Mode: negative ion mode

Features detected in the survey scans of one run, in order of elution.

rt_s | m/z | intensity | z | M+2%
490 | 146.944 | 1.8e1 | - | -
490 | 129.867 | 5.1e0 | - | -
490 | 144.924 | 2.2e1 | - | -
490 | 145.929 | 1.6e1 | - | -
490 | 162.845 | 9.0e0 | - | -
491 | 100.933 | 3.1e1 | - | -
491 | 112.980 | 7.1e0 | - | -
492 | 183.012 | 1.0e1 | - | -
493 | 178.974 | 1.3e1 | - | -
493 | 564.095 | 3.0e0 | - | -
493 | 174.875 | 1.3e1 | - | -
494 | 127.872 | 1.7e1 | - | -
494 | 145.933 | 1.4e1 | - | -
494 | 511.255 | 8.1e0 | - | -
494 | 173.876 | 1.8e1 | - | -
495 | 146.938 | 1.7e1 | - | -
495 | 134.889 | 1.4e1 | - | -
496 | 563.095 | 1.6e1 | - | -
496 | 199.858 | 8.1e0 | - | -
497 | 127.937 | 4.2e0 | - | -
497 | 103.922 | 1.5e1 | - | -
498 | 134.986 | 1.4e1 | - | -
498 | 207.840 | 1.2e1 | - | -
498 | 235.922 | 4.1e0 | - | -
499 | 287.775 | 7.1e0 | - | -
499 | 118.930 | 1.2e1 | - | -
499 | 101.937 | 8.1e0 | - | -
500 | 123.906 | 1.0e1 | - | -
500 | 511.251 | 9.1e0 | - | -
500 | 187.853 | 8.1e0 | - | -
501 | 118.990 | 8.1e0 | - | -
501 | 155.870 | 7.6e0 | - | -
502 | 118.933 | 1.2e1 | - | -
502 | 112.984 | 4.1e0 | - | -
502 | 134.898 | 1.6e1 | - | -
503 | 174.874 | 1.5e1 | - | -
503 | 150.909 | 7.4e0 | - | -
503 | 127.868 | 2.0e1 | - | -
504 | 162.842 | 9.1e0 | - | -
504 | 378.775 | 5.1e0 | - | -
504 | 114.937 | 1.5e1 | - | -
505 | 173.874 | 1.4e1 | - | -
505 | 265.829 | 4.1e0 | - | -
506 | 199.857 | 8.1e0 | - | -
507 | 103.922 | 1.6e1 | - | -
507 | 218.863 | 1.2e1 | - | -
507 | 101.942 | 9.2e0 | - | -
507 | 379.778 | 8.3e0 | - | -
508 | 117.929 | 2.6e1 | - | -
508 | 125.927 | 1.6e1 | - | -
508 | 218.868 | 1.2e1 | - | -
509 | 183.012 | 1.4e1 | - | -
510 | 118.995 | 1.3e1 | - | -
510 | 112.983 | 1.0e1 | - | -
510 | 373.954 | 4.1e0 | - | -
511 | 163.849 | 4.1e0 | - | -
511 | 511.260 | 8.1e0 | - | -
512 | 127.866 | 1.3e1 | - | -
512 | 162.837 | 9.4e0 | - | -
513 | 217.858 | 9.1e0 | - | -
514 | 137.008 | 3.7e1 | - | -
514 | 198.867 | 5.1e0 | - | -
514 | 127.872 | 2.3e1 | - | -
515 | 173.869 | 2.0e1 | - | -
515 | 155.867 | 5.1e0 | - | -
515 | 440.830 | 4.1e0 | - | -
516 | 178.980 | 8.1e0 | - | -
516 | 100.932 | 3.3e1 | - | -
516 | 206.971 | 1.9e1 | - | -
516 | 134.896 | 1.5e1 | - | -
516 | 125.930 | 1.4e1 | - | -
516 | 188.855 | 4.8e0 | - | -
517 | 118.935 | 1.3e1 | - | -
518 | 145.930 | 1.6e1 | - | -
518 | 114.933 | 1.7e1 | - | -
518 | 103.921 | 1.5e1 | - | -
518 | 136.896 | 1.1e1 | - | -
519 | 126.936 | 5.1e0 | - | -
519 | 155.863 | 5.1e0 | - | -
520 | 206.978 | 2.1e1 | - | -
520 | 144.920 | 1.6e1 | - | -
520 | 117.928 | 2.6e1 | - | -
520 | 183.017 | 1.4e1 | - | -
521 | 173.867 | 2.0e1 | - | -
521 | 174.876 | 1.6e1 | - | -
522 | 119.922 | 5.0e0 | - | -
523 | 146.935 | 2.0e1 | - | -
523 | 218.866 | 1.4e1 | - | -
523 | 178.976 | 7.5e0 | - | -
524 | 145.930 | 1.8e1 | - | -
525 | 127.865 | 1.0e1 | - | -
526 | 125.874 | 3.1e1 | - | -
527 | 134.891 | 1.8e1 | - | -
527 | 162.984 | 1.1e1 | - | -
527 | 171.877 | 5.1e0 | - | -
528 | 100.930 | 2.9e1 | - | -
528 | 144.917 | 1.7e1 | - | -
528 | 134.993 | 1.2e1 | - | -
528 | 125.928 | 1.1e1 | - | -
528 | 118.927 | 9.2e0 | - | -
528 | 197.801 | 4.1e0 | - | -
529 | 218.871 | 1.3e1 | - | -
529 | 183.017 | 1.1e1 | - | -
529 | 118.989 | 7.9e0 | - | -
529 | 170.836 | 6.1e0 | - | -
529 | 152.904 | 7.1e0 | - | -
529 | 163.911 | 4.1e0 | - | -
530 | 173.873 | 2.0e1 | - | -
530 | 103.922 | 1.4e1 | - | -
531 | 199.849 | 1.2e1 | - | -
531 | 187.850 | 9.1e0 | - | -
531 | 200.854 | 7.1e0 | - | -
532 | 174.876 | 1.4e1 | - | -
533 | 117.927 | 2.6e1 | - | -
533 | 183.016 | 9.1e0 | - | -
534 | 134.984 | 9.1e0 | - | -
535 | 125.930 | 1.8e1 | - | -
535 | 125.874 | 1.8e1 | - | -
535 | 162.980 | 1.4e1 | - | -
535 | 134.892 | 1.3e1 | - | -
536 | 145.931 | 1.2e1 | - | -
536 | 457.816 | 5.1e0 | - | -
536 | 352.847 | 9.5e0 | - | -
537 | 528.092 | 2.9e1 | - | -
537 | 678.008 | 2.1e1 | - | -
537 | 160.844 | 1.3e1 | - | -
537 | 155.862 | 1.1e1 | - | -
537 | 679.999 | 1.0e1 | - | -
537 | 648.018 | 1.2e1 | - | -
537 | 649.011 | 8.1e0 | - | -
537 | 216.856 | 8.1e0 | - | -
538 | 630.007 | 1.3e1 | - | -
538 | 100.932 | 3.2e1 | - | -
538 | 520.063 | 3.1e1 | - | -
538 | 678.017 | 2.1e1 | - | -
538 | 173.869 | 1.2e1 | - | -
538 | 580.076 | 7.1e0 | - | -
538 | 101.924 | 5.1e0 | - | -
539 | 526.092 | 1.0e1 | - | -
539 | 657.032 | 9.1e0 | - | -
539 | 136.890 | 5.1e0 | - | -
539 | 118.923 | 9.1e0 | - | -
539 | 180.858 | 6.1e0 | - | -
540 | 676.002 | 1.7e1 | - | -
540 | 501.144 | 1.8e1 | - | -
540 | 134.987 | 1.1e1 | - | -
541 | 117.928 | 3.2e1 | - | -
541 | 114.935 | 1.4e1 | - | -
541 | 141.865 | 7.1e0 | - | -
541 | 137.009 | 3.5e1 | - | -
541 | 174.874 | 1.8e1 | - | -
541 | 134.987 | 1.1e1 | - | -
541 | 178.983 | 8.1e0 | - | -
542 | 206.969 | 1.7e1 | - | -
542 | 162.988 | 1.0e1 | - | -
542 | 721.004 | 6.1e0 | - | -
542 | 172.829 | 6.1e0 | - | -
542 | 170.829 | 6.0e0 | - | -
543 | 102.951 | 3.5e1 | - | -
543 | 118.989 | 1.1e1 | - | -
543 | 190.921 | 9.1e0 | - | -
543 | 393.113 | 3.0e0 | - | -
544 | 145.928 | 2.0e1 | - | -
544 | 557.014 | 6.1e0 | - | -
544 | 205.858 | 5.1e0 | - | -
545 | 649.033 | 4.1e0 | - | -
546 | 221.157 | 2.8e1 | - | -
546 | 647.010 | 1.9e1 | - | -
546 | 183.017 | 1.1e1 | - | -
546 | 216.843 | 6.3e0 | - | -
546 | 125.928 | 2.1e1 | - | -
546 | 134.892 | 1.8e1 | - | -
547 | 112.985 | 1.4e1 | - | -
547 | 134.988 | 1.0e1 | - | -
547 | 162.982 | 9.1e0 | - | -
547 | 101.944 | 8.1e0 | - | -
547 | 102.948 | 3.2e1 | - | -
547 | 101.938 | 9.1e0 | - | -
548 | 183.012 | 1.1e1 | - | -
548 | 585.025 | 9.1e0 | - | -
549 | 368.972 | 1.1e1 | - | -
549 | 135.904 | 1.1e1 | - | -
549 | 293.170 | 2.2e1 | - | -
549 | 146.933 | 1.6e1 | - | -
550 | 127.873 | 1.7e1 | - | -
550 | 118.930 | 1.2e1 | - | -
550 | 123.903 | 1.1e1 | - | -
550 | 176.865 | 4.5e0 | - | -
550 | 272.787 | 7.1e0 | - | -
550 | 113.928 | 5.1e0 | - | -
551 | 144.921 | 2.2e1 | - | -
551 | 162.837 | 7.1e0 | - | -
552 | 678.001 | 1.2e1 | - | -
552 | 136.891 | 8.3e0 | - | -
553 | 679.991 | 6.1e0 | - | -
553 | 174.873 | 1.8e1 | - | -
553 | 520.051 | 1.5e1 | - | -
553 | 118.924 | 6.1e0 | - | -
554 | 146.936 | 1.7e1 | - | -
554 | 112.982 | 9.1e0 | - | -
